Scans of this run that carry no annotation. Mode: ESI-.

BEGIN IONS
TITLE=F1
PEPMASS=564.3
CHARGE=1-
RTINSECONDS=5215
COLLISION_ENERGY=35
504.3 999
517.1 93
279.3 38
518.2 23
280.3 21
281.3 17
END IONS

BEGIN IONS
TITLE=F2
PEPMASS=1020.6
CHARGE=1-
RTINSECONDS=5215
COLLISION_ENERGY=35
327.2 999
311.4 333
923.7 279
867.3 262
1002.8 246
397.0 199
455.6 148
END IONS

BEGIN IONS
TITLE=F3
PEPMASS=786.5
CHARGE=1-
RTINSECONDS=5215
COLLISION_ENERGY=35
699.4 999
419.2 128
283.3 63
437.4 36
417.2 33
415.2 26
281.4 22
279.3 22
456.3 18
END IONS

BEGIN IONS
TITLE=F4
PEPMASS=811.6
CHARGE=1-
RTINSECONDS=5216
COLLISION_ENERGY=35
295.3 999
724.7 124
419.2 109
283.4 60
315.3 51
683.8 47
572.4 47
452.6 47
517.0 46
269.2 46
281.3 46
261.4 35
311.1 32
299.3 25
435.6 24
515.1 23
531.8 23
573.5 21
537.6 16
345.8 13
279.4 11
END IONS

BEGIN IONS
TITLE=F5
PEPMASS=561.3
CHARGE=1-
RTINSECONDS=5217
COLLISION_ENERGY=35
515.1 999
279.3 659
253.1 67
END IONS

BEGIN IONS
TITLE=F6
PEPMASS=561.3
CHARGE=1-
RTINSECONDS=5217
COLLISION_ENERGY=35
515.1 999
279.3 467
253.1 50
516.1 12
END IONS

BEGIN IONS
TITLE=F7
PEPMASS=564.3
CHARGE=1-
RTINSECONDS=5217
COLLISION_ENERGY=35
504.4 999
517.0 89
279.3 38
280.3 20
518.2 18
281.3 14
END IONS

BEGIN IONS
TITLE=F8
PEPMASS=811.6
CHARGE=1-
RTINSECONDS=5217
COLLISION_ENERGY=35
295.2 999
279.2 214
749.5 190
723.6 180
438.2 174
724.4 127
722.6 120
277.5 119
607.5 107
523.6 103
567.4 95
793.7 93
398.1 84
296.9 65
420.2 64
419.5 62
391.0 45
537.4 42
744.0 37
515.2 37
504.4 30
END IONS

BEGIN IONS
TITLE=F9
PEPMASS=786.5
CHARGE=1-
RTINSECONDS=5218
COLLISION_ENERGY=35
699.4 999
419.4 146
283.4 62
417.3 44
437.4 35
415.2 35
456.4 26
281.3 23
279.3 19
435.3 13
455.5 13
END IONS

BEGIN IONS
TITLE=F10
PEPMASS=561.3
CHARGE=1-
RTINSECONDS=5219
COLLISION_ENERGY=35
515.1 999
279.3 461
253.3 47
END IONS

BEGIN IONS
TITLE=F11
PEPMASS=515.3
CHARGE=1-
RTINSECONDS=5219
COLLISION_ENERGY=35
279.3 999
253.2 64
235.2 11
END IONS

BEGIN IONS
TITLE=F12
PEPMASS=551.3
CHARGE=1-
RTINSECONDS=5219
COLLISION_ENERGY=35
279.3 999
515.0 829
253.1 147
219.8 138
515.8 57
455.3 55
534.0 47
423.4 46
489.2 44
454.2 37
238.0 36
434.5 34
507.4 34
251.2 34
221.0 32
463.1 25
459.2 24
532.9 21
351.5 19
432.5 17
486.1 16
535.5 16
512.1 14
506.2 13
185.3 13
269.4 12
325.3 12
END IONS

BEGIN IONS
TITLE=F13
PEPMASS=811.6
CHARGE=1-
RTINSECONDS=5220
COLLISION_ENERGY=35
295.3 999
723.3 153
279.1 152
761.5 120
277.3 115
573.4 84
793.5 50
243.3 39
514.6 33
420.4 27
455.3 23
283.1 23
417.3 20
300.8 19
259.3 19
475.5 18
530.9 18
255.2 15
781.3 14
555.3 12
END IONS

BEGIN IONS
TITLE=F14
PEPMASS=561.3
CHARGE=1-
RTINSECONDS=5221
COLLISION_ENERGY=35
515.1 999
279.3 466
253.2 42
516.1 13
END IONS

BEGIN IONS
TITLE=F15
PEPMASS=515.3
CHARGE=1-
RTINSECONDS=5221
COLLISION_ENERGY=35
279.2 999
253.1 77
END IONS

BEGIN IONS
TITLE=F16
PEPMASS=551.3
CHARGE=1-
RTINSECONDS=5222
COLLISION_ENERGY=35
279.4 999
515.2 367
507.3 157
523.0 116
455.3 96
220.9 79
219.9 76
253.2 66
533.6 62
454.2 38
505.3 37
463.6 27
516.1 24
329.4 24
483.5 23
392.0 23
536.7 21
520.5 20
299.2 19
405.8 18
513.6 14
449.1 14
235.2 12
END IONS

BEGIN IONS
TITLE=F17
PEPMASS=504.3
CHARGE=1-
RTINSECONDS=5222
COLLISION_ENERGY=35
279.2 999
280.4 551
224.2 28
242.1 26
END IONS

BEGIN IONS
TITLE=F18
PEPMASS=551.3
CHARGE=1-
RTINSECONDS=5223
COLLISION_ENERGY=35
279.3 999
515.2 410
454.4 67
455.4 62
253.1 53
419.3 51
225.3 32
463.4 32
403.3 29
489.6 29
533.4 25
219.8 24
315.4 20
505.5 20
459.4 19
305.4 19
406.7 15
281.2 15
187.4 13
484.2 13
387.5 13
324.2 11
323.3 11
END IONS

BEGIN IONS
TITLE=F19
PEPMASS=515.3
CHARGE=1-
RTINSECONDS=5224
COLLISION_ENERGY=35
279.2 999
253.2 71
END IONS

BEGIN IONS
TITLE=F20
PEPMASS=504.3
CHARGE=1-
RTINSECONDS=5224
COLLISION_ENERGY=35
279.3 999
280.3 232
224.2 27
242.2 18
END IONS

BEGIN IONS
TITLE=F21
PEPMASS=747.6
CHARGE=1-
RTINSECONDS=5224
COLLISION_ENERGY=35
687.6 999
END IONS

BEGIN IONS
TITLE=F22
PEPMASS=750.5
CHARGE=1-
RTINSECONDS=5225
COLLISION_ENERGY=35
690.5 999
689.8 562
688.6 29
227.3 19
255.4 12
END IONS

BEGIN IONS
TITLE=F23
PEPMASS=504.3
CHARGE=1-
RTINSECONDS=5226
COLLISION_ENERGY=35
279.2 999
280.2 295
224.1 27
242.2 19
END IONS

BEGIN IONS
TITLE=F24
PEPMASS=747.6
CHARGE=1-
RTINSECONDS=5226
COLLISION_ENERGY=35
687.6 999
END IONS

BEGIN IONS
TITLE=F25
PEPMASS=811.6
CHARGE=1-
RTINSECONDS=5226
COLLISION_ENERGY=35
725.6 999
419.4 160
725.0 111
295.2 82
283.3 69
441.2 45
437.3 42
305.5 19
296.3 18
279.2 13
502.5 12
END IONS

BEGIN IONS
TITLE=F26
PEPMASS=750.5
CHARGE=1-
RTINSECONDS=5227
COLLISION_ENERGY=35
690.5 999
689.8 440
255.2 18
227.3 13
END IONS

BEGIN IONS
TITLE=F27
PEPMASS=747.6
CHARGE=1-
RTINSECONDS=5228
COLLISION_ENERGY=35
687.6 999
688.5 13
282.7 12
END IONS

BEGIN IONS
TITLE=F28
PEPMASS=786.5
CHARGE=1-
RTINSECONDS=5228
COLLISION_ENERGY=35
699.5 999
700.4 591
419.3 156
283.3 71
415.2 56
420.4 48
417.3 46
437.4 37
279.2 26
281.3 24
418.3 21
416.3 17
284.3 16
438.4 15
456.3 15
435.4 13
END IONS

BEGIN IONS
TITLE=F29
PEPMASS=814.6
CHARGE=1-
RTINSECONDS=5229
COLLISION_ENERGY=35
504.4 999
726.5 567
279.3 463
295.4 390
725.8 157
727.4 110
755.5 69
419.4 42
420.4 33
277.3 18
284.4 18
283.3 18
445.3 17
754.8 15
441.4 14
305.2 12
437.4 11
END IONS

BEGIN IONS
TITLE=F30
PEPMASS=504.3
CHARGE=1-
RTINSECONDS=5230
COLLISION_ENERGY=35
279.3 999
224.1 20
242.2 14
END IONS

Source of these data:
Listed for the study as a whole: food metagenome, blank sample
Acquired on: LTQ-FT (Thermo Fisher Scientific)
Sample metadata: food: Bread; organism: food metagenome
Project: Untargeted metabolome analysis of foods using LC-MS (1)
